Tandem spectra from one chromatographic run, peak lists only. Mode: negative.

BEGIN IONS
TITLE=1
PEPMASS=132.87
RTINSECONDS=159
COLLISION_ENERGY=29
88.87 6
100.91 5
114.81 70
132.85 999
END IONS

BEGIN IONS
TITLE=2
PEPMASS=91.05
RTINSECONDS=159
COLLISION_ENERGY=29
60.92 1
90.80 999
END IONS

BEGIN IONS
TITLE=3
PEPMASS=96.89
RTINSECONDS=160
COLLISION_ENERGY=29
52.68 28
96.83 999
END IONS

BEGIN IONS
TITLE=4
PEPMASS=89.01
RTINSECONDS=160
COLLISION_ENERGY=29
87.89 151
88.78 999
END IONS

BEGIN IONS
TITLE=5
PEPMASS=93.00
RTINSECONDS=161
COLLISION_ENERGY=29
91.84 150
92.88 999
END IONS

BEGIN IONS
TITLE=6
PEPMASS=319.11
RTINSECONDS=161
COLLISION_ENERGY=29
122.96 29
137.96 999
181.99 352
183.11 107
183.98 695
247.10 28
257.04 50
275.17 78
301.09 73
END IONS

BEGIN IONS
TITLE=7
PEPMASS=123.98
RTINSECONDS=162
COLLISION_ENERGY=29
59.74 45
61.68 999
79.64 851
90.89 52
91.79 22
93.77 23
96.85 28
103.87 106
104.86 192
123.77 564
END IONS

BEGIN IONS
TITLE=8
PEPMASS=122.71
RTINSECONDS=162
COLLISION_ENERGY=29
58.84 24
59.75 57
77.76 90
93.06 18
93.95 23
101.96 30
103.87 58
104.73 26
122.80 999
END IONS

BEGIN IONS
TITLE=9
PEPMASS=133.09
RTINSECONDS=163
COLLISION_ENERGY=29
88.91 8
114.73 70
132.84 999
END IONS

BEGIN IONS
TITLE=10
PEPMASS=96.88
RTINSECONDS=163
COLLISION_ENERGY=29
52.68 29
96.64 999
END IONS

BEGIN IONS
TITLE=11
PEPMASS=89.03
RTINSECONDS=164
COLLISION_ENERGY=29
87.74 112
88.66 999
END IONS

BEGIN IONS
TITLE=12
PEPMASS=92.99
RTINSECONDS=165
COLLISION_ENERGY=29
59.96 1
92.77 999
END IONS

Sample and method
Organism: Nicotiana tabacum
Strain: White Burley
Material: leaf
Method: LC-MS negative ion mode, Thermo LTQ
Data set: M-CMV infected Nicotiana tabacum
Accession: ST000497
